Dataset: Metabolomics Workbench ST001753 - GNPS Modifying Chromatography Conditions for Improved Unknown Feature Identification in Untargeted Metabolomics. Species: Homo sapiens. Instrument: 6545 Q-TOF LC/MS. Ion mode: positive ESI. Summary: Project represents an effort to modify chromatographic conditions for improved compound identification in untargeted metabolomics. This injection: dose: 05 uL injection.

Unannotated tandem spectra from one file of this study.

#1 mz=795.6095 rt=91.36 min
95.0844(47), 166.0627(41), 184.0733(999), 185.0753(124), 654.5503(331), 795.6057(663)

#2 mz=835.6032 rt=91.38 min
184.0729(999), 185.0772(80), 776.5191(75), 835.6011(975)

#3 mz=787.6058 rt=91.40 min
184.0738(999), 185.0769(127), 787.6060(854)

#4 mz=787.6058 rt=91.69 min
184.0735(999), 185.0767(151), 787.6039(850)

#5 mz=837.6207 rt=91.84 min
184.0733(999), 185.0760(110), 837.6168(865)

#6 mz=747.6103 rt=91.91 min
184.0728(999), 185.0764(102), 606.5522(219), 747.6077(510)

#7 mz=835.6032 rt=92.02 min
86.0966(42), 146.9825(47), 184.0731(501), 652.5341(74), 776.5264(141), 835.6001(999)

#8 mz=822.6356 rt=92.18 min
184.0731(999), 822.6317(781)

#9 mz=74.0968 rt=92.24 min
44.0496(245), 46.0656(999), 74.0965(228)

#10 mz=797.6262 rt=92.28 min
184.0731(999), 185.0762(126), 797.6236(798)

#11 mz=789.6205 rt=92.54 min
184.0733(999), 185.0766(135), 789.6182(776)

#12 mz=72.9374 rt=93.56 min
41.0384(52), 44.0502(138), 55.9348(748), 72.9370(999)

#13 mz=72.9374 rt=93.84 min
41.0390(61), 43.0187(40), 44.0492(57), 45.0338(107), 55.9345(674), 72.9370(999)

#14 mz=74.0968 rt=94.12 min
44.0500(358), 45.0577(73), 46.0654(999), 74.0963(151)

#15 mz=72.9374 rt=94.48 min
43.0184(48), 44.0505(99), 45.0339(165), 45.0532(54), 46.0660(56), 55.9346(999), 72.9369(970)

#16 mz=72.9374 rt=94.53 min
42.0342(61), 43.0180(111), 45.0344(169), 45.0531(41), 55.9343(930), 72.9371(999)

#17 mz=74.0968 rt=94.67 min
44.0500(358), 46.0654(999), 74.0964(220)

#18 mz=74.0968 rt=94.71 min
44.0501(369), 45.0576(61), 46.0656(999), 74.0965(277)

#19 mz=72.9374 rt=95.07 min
44.0495(106), 45.0339(270), 46.0660(46), 55.0547(24), 55.9348(592), 72.9372(999)

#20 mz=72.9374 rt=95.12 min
42.0349(42), 43.0187(52), 44.0130(40), 44.0504(140), 45.0342(159), 55.9346(952), 72.9371(999)

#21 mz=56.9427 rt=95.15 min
41.0396(367), 56.9409(999)

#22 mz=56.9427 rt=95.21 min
41.0265(45), 56.9425(999)

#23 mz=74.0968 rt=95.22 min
44.0502(330), 45.0578(60), 46.0655(999), 74.0966(189)

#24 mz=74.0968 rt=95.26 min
44.0498(318), 45.0577(94), 46.0656(999), 74.0966(248)

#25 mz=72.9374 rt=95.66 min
41.0383(46), 43.0172(36), 44.0498(115), 44.9975(44), 45.0348(69), 55.9347(833), 56.9639(48), 72.9370(999)

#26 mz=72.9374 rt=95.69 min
43.0174(43), 45.0338(132), 55.9346(765), 72.9370(999)

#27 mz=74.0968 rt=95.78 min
44.0500(234), 45.0578(67), 46.0655(999), 74.0968(139)

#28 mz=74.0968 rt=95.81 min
44.0502(215), 45.0580(49), 46.0657(999), 74.0967(149)

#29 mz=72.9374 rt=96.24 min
41.0393(57), 43.0189(100), 44.0495(146), 45.0343(256), 55.9347(999), 72.9369(981)

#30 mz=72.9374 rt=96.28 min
42.0348(91), 44.0494(60), 45.0337(251), 55.9348(999), 56.0495(68), 58.0643(49), 72.9369(994)

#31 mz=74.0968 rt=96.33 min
44.0501(344), 45.0578(84), 46.0657(999), 74.0967(213)

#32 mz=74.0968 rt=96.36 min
44.0502(336), 45.0578(41), 46.0655(999), 74.0968(333)

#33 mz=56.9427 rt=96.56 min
41.0265(22), 41.0376(18), 54.9368(24), 56.9416(999)

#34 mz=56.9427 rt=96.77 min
41.0388(93), 42.0327(32), 56.9425(999)

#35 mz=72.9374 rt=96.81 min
43.0176(35), 44.0500(122), 45.0339(118), 55.9350(667), 72.9373(999)

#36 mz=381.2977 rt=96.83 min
61.0388(178), 73.0379(100), 111.1163(116), 117.9588(98), 136.9652(134), 186.8984(96), 242.8156(105), 311.2748(96), 324.1253(105), 381.2987(999)

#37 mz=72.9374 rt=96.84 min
43.0184(46), 44.0500(183), 45.0339(373), 55.9348(805), 72.9372(999)

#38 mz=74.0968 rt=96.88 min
44.0501(312), 45.0577(59), 46.0656(999), 74.0968(276)

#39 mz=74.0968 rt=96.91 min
44.0501(366), 45.0580(86), 46.0657(999), 74.0967(275)

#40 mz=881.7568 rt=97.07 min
143.1072(9), 184.0728(29), 185.0715(8), 283.0173(41), 579.5231(10), 597.4813(10), 601.5150(9), 621.4816(19), 625.5179(9), 881.7532(999)

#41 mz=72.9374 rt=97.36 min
41.0384(102), 43.0194(43), 44.0500(67), 45.0341(199), 45.0528(66), 55.9346(999), 72.9372(991)

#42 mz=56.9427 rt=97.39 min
41.0376(15), 56.9425(999)

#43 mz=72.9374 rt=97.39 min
41.0399(74), 42.0344(28), 44.0494(38), 44.9987(36), 45.0342(145), 45.0529(28), 46.0663(36), 55.9347(565), 72.9372(999)

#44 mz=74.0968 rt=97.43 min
44.0501(289), 45.0575(44), 46.0656(999), 74.0965(205)

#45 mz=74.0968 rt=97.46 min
44.0504(373), 46.0657(999), 74.0968(240)

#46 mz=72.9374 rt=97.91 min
41.0396(54), 43.0187(43), 44.0502(71), 45.0341(103), 45.0521(43), 55.9349(721), 72.9372(999)

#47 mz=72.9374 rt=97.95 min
41.0386(62), 44.0501(126), 45.0342(134), 45.0533(71), 55.9344(740), 72.9371(999)

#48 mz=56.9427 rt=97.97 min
55.9346(999), 56.0496(170), 56.9422(239), 56.9646(129), 57.0447(12)

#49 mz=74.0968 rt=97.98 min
44.0501(283), 45.0578(44), 46.0655(999), 74.0965(222)

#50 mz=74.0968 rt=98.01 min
44.0500(289), 46.0655(999), 74.0966(202)

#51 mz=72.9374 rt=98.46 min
41.0401(59), 43.0182(58), 44.0495(181), 45.0343(203), 55.9348(654), 72.9369(999)

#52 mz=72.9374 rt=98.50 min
41.0398(45), 43.0178(89), 44.0495(83), 45.0338(113), 55.9346(999), 72.9372(965)

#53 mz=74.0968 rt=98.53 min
44.0500(318), 45.0577(80), 46.0656(999), 74.0968(281)

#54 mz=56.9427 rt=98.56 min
40.0260(41), 41.0378(66), 56.9414(999)

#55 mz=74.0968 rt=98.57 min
44.0501(352), 45.0579(71), 46.0655(999), 74.0966(188)

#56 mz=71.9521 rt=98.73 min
41.0397(77), 42.0342(84), 44.0501(999), 57.0577(81), 71.9520(692)

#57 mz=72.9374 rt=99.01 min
43.0181(49), 44.0505(109), 45.0345(116), 55.0180(45), 55.9345(999), 72.9375(823)

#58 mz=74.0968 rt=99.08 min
44.0501(277), 45.0577(53), 46.0657(999), 74.0966(153)

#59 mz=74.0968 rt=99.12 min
44.0500(283), 46.0654(999), 74.0965(176)

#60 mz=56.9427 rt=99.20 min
41.0374(50), 42.0333(111), 56.9417(999)
